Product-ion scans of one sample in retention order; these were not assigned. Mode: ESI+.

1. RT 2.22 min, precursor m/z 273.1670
127.048; 0.02
139.111; 0.03
180.087; 0.02
189.031; 0.02
209.094; 0.02
253.030; 0.03
264.094; 0.02
271.110; 0.02
271.148; 0.05
273.167; 1.00

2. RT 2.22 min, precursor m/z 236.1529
109.101; 0.24
117.035; 0.14
145.070; 0.14
164.107; 0.16
173.099; 1.00
175.098; 0.13
182.105; 0.10
191.021; 0.12
219.087; 0.19
219.172; 0.13

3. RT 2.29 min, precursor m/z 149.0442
91.058; 0.25
128.015; 0.22
133.011; 0.83
149.048; 1.00

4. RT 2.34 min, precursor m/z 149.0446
88.015; 0.14
133.015; 0.59
135.004; 0.13
149.046; 1.00

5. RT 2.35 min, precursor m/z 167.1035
93.037; 0.13
102.969; 0.12
133.009; 0.22
139.073; 0.21
143.998; 0.10
149.043; 0.50
150.046; 0.10
151.022; 0.12
154.076; 0.13
167.105; 1.00

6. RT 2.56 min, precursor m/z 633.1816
178.055; 0.10
291.035; 0.13
303.084; 0.11
331.097; 0.17
386.976; 0.11
470.962; 0.12
487.133; 0.10
497.064; 0.13
500.111; 0.14
633.184; 1.00

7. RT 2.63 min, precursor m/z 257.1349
97.102; 0.08
112.075; 0.06
149.031; 0.07
181.130; 0.09
257.136; 1.00

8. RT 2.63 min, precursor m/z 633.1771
175.065; 0.16
214.031; 0.11
241.065; 0.13
271.062; 0.12
472.346; 0.12
483.110; 0.15
567.095; 0.12
581.097; 0.17
630.182; 0.12
633.184; 1.00

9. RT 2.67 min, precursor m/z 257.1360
81.071; 0.09
109.100; 0.11
137.095; 0.08
202.014; 0.06
202.103; 0.08
215.075; 0.04
219.018; 0.07
257.135; 1.00

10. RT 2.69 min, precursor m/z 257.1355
141.094; 0.07
155.111; 0.11
173.014; 0.10
193.136; 0.09
233.069; 0.07
255.113; 0.07
257.136; 1.00

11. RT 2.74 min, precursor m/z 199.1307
106.935; 0.10
128.952; 0.05
135.957; 0.05
141.060; 0.08
153.132; 0.07
163.113; 0.08
174.970; 0.08
180.084; 0.07
181.125; 0.10
199.129; 1.00

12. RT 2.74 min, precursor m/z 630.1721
153.017; 0.29
303.089; 1.00
304.089; 0.40
331.078; 0.17
331.108; 0.19
377.053; 0.38
465.148; 0.35
476.120; 0.55
477.121; 0.15
483.118; 0.23

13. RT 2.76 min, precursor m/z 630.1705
129.052; 0.14
153.019; 0.24
177.053; 0.17
303.086; 1.00
304.091; 0.15
331.102; 0.19
377.056; 0.20
395.068; 0.26
476.124; 0.54
630.176; 0.23

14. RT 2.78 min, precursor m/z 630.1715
129.055; 0.17
303.086; 1.00
304.089; 0.16
331.101; 0.19
377.056; 0.16
378.058; 0.12
395.057; 0.14
449.156; 0.17
476.118; 0.27
630.173; 0.28

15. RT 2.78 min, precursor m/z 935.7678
153.020; 0.41
303.088; 1.00
304.086; 0.17
359.048; 0.24
377.054; 0.31
395.066; 0.22
449.152; 0.18
630.167; 0.44
630.690; 0.21
667.159; 0.31

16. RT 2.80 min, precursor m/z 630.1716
153.017; 0.20
301.071; 0.18
303.084; 1.00
304.081; 0.21
331.096; 0.22
377.050; 0.44
395.059; 0.24
465.140; 0.31
476.115; 0.47
630.169; 0.34

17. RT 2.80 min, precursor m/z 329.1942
98.981; 0.03
177.085; 0.04
189.042; 0.05
205.025; 0.03
264.869; 0.03
303.888; 0.03
307.212; 0.04
321.984; 0.04
327.161; 0.02
329.190; 1.00

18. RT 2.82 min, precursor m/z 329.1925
118.943; 0.04
123.112; 0.04
124.071; 0.04
147.107; 0.05
181.019; 0.07
199.058; 0.04
247.088; 0.04
320.014; 0.04
327.185; 0.09
329.194; 1.00

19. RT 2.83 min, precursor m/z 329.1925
105.032; 0.04
149.057; 0.06
167.102; 0.04
223.132; 0.04
302.909; 0.04
311.121; 0.05
317.888; 0.05
327.179; 0.06
327.212; 0.04
329.194; 1.00

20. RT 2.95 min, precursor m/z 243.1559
116.990; 0.13
123.079; 0.11
167.072; 0.10
168.994; 0.12
170.035; 0.15
183.146; 0.09
200.974; 0.09
218.995; 0.09
226.928; 0.14
243.157; 1.00

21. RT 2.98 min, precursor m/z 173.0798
108.913; 0.07
125.986; 0.06
131.928; 0.07
132.003; 0.09
132.974; 0.10
149.938; 0.05
150.015; 0.14
155.146; 0.08
157.125; 0.08
173.082; 1.00

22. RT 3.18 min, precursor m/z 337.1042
84.080; 0.13
143.094; 0.22
164.068; 0.13
173.118; 0.15
177.055; 0.22
179.001; 0.15
223.270; 0.17
260.069; 0.14
285.994; 0.13
337.103; 1.00

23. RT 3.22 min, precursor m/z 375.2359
142.018; 0.06
157.087; 0.16
236.007; 0.05
257.165; 0.08
283.101; 0.05
315.767; 0.06
317.816; 0.04
359.215; 0.08
373.254; 0.07
375.236; 1.00

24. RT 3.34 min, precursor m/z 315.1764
149.061; 0.67
150.065; 0.31
174.967; 0.32
215.156; 0.37
236.969; 0.32
251.023; 0.31
255.160; 0.40
266.161; 0.46
283.058; 0.27
313.167; 1.00

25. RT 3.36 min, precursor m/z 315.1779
105.032; 0.06
133.963; 0.07
193.140; 0.10
203.119; 0.07
221.061; 0.06
257.028; 0.07
282.051; 0.06
285.035; 0.08
287.085; 0.08
315.175; 1.00

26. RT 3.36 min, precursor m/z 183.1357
90.945; 0.13
130.959; 0.05
156.060; 0.11
156.137; 0.08
159.968; 0.18
163.935; 0.04
164.046; 0.09
176.981; 0.08
177.977; 0.06
183.133; 1.00

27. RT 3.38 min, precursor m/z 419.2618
174.967; 0.14
209.112; 0.12
235.138; 0.11
246.025; 0.18
288.941; 0.08
302.982; 0.10
358.982; 0.11
384.717; 0.11
417.249; 0.08
419.262; 1.00

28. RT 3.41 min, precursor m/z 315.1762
99.042; 0.07
145.024; 0.06
149.062; 0.14
220.986; 0.07
254.055; 0.07
255.131; 0.06
300.072; 0.09
313.165; 0.17
313.200; 0.13
315.178; 1.00

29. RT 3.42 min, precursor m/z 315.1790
105.034; 0.13
132.983; 0.07
143.098; 0.10
198.102; 0.08
216.026; 0.08
255.153; 0.10
256.996; 0.08
281.041; 0.11
313.172; 0.20
315.176; 1.00

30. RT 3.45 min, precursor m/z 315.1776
149.061; 0.14
207.221; 0.07
235.998; 0.09
249.999; 0.09
255.150; 0.10
282.047; 0.09
296.221; 0.09
313.170; 0.20
313.188; 0.22
315.177; 1.00

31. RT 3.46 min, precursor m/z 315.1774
141.014; 0.03
177.054; 0.09
202.107; 0.03
215.087; 0.03
252.047; 0.03
282.145; 0.04
298.107; 0.03
303.879; 0.03
313.166; 0.13
315.178; 1.00

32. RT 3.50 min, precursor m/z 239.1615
203.109; 0.10
207.011; 0.10
211.086; 0.11
212.167; 0.10
217.041; 0.12
217.071; 0.14
223.832; 0.15
225.045; 0.14
229.009; 0.11
239.159; 1.00

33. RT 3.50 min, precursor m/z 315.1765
149.058; 0.17
181.156; 0.04
204.981; 0.04
205.022; 0.08
269.133; 0.05
273.071; 0.08
313.167; 0.16
315.180; 1.00

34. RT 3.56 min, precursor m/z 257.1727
107.084; 0.07
116.008; 0.06
217.033; 0.05
257.171; 1.00

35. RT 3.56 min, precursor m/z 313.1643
105.032; 0.18
184.017; 0.10
215.117; 0.09
263.075; 0.13
272.082; 0.09
274.768; 0.11
275.163; 0.10
296.071; 0.09
311.201; 0.10
313.161; 1.00

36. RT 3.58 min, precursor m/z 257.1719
109.101; 0.08
123.119; 0.12
125.096; 0.10
175.031; 0.08
225.949; 0.14
257.176; 1.00

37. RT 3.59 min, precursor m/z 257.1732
81.067; 0.08
123.078; 0.05
130.888; 0.06
156.984; 0.06
177.006; 0.05
202.105; 0.05
205.074; 0.10
225.045; 0.05
233.001; 0.07
257.173; 1.00

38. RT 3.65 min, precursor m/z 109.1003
80.060; 0.06
96.008; 0.10
105.002; 0.03
107.081; 0.04
109.101; 1.00

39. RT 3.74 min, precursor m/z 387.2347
184.062; 0.01
195.978; 0.02
213.091; 0.01
223.024; 0.01
228.127; 0.01
239.003; 0.01
268.123; 0.01
361.134; 0.01
385.218; 0.01
387.235; 1.00

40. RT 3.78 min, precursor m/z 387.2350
82.072; 0.02
118.093; 0.03
132.985; 0.02
145.028; 0.02
177.084; 0.02
213.146; 0.02
349.165; 0.03
385.166; 0.03
385.227; 0.04
387.236; 1.00

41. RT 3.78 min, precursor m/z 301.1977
121.102; 0.06
178.051; 0.07
191.916; 0.08
194.940; 0.08
202.109; 0.09
218.041; 0.09
219.129; 0.10
257.013; 0.06
299.185; 0.14
301.198; 1.00

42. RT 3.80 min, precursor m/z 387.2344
84.082; 0.05
213.153; 0.11
243.054; 0.06
284.005; 0.05
284.183; 0.06
286.121; 0.08
361.074; 0.05
361.672; 0.05
377.678; 0.05
387.235; 1.00

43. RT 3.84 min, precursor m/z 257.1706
169.035; 0.07
182.155; 0.04
196.049; 0.06
207.127; 0.07
210.031; 0.03
216.113; 0.09
223.122; 0.05
257.173; 1.00

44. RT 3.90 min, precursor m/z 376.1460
207.054; 0.09
264.111; 0.06
266.102; 0.08
327.125; 0.09
331.151; 0.08
335.103; 0.07
362.180; 0.08
366.165; 0.08
367.145; 0.07
376.148; 1.00

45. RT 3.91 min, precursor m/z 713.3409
125.073; 0.12
141.069; 0.11
158.089; 0.14
159.089; 0.11
170.062; 0.17
284.153; 0.16
381.189; 0.15
685.335; 0.22
686.351; 0.20
713.346; 1.00

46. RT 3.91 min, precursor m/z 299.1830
147.080; 0.09
195.106; 0.07
201.105; 0.11
218.037; 0.15
237.079; 0.08
246.891; 0.05
247.792; 0.06
286.047; 0.20
296.931; 0.07
299.181; 1.00

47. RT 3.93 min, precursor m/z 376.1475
130.063; 0.13
157.029; 0.15
177.061; 0.12
181.062; 0.14
227.957; 0.11
312.124; 0.14
325.988; 0.12
330.124; 0.12
373.993; 0.16
376.145; 1.00

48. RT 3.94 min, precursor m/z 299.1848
145.028; 0.55
168.004; 0.84
174.100; 0.64
227.088; 1.00
242.083; 0.84
250.153; 0.81
260.004; 0.74
261.111; 0.52
284.067; 0.68
297.239; 0.64

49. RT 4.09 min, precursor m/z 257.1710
85.083; 0.14
95.086; 0.09
141.022; 0.06
197.053; 0.08
216.918; 0.07
255.155; 0.05
257.171; 1.00

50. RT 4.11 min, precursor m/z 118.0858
107.017; 0.16
107.517; 0.12
115.541; 0.11
118.083; 1.00

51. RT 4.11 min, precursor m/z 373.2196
156.039; 0.09
177.014; 0.08
221.079; 0.11
249.089; 0.10
257.086; 0.11
315.969; 0.11
323.141; 0.09
338.008; 0.10
353.160; 0.09
373.221; 1.00

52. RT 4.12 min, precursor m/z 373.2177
116.998; 0.09
181.041; 0.11
194.892; 0.10
219.163; 0.08
279.169; 0.07
286.088; 0.08
305.113; 0.11
311.907; 0.09
366.665; 0.10
373.218; 1.00

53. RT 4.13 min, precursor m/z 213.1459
154.943; 0.12
158.122; 0.07
171.030; 0.13
195.142; 0.11
197.099; 0.11
213.148; 1.00

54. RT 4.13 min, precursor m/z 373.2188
145.035; 0.05
156.030; 0.04
193.147; 0.05
228.150; 0.05
255.068; 0.04
261.098; 0.04
326.157; 0.04
356.052; 0.04
356.167; 0.03
373.222; 1.00

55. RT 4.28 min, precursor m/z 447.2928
445.277; 0.18
447.293; 1.00

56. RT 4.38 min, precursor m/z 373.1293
145.116; 0.08
244.049; 0.09
324.915; 0.09
325.125; 0.08
330.133; 0.07
343.080; 0.70
357.094; 0.09
358.102; 0.20
371.204; 1.00
373.131; 0.53

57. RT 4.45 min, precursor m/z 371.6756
193.057; 0.07
199.139; 0.08
208.820; 0.07
291.131; 0.09
327.159; 0.07
343.019; 0.08
343.076; 0.27
344.080; 0.11
350.170; 0.06
371.678; 1.00

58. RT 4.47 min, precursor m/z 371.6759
153.014; 0.17
285.142; 0.14
315.082; 0.17
328.146; 0.15
340.653; 0.20
343.081; 1.00
344.081; 0.27
349.660; 0.13
358.098; 0.13
371.678; 0.98

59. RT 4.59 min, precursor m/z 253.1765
99.041; 0.05
111.043; 0.05
170.060; 0.07
187.062; 0.05
219.139; 0.03
235.201; 0.05
237.122; 0.04
237.177; 0.05
237.229; 0.05
253.179; 1.00

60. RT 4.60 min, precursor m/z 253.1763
97.087; 0.05
119.069; 0.08
155.012; 0.05
173.139; 0.05
181.124; 0.10
194.989; 0.06
199.146; 0.08
244.976; 0.04
249.012; 0.04
253.179; 1.00

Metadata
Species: Citrus sinensis
Acquired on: maXis 4G
Preparation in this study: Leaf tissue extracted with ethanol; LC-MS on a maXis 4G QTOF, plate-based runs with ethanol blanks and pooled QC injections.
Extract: ethanol
Material: leaf
Strain: Valencia orange
Project: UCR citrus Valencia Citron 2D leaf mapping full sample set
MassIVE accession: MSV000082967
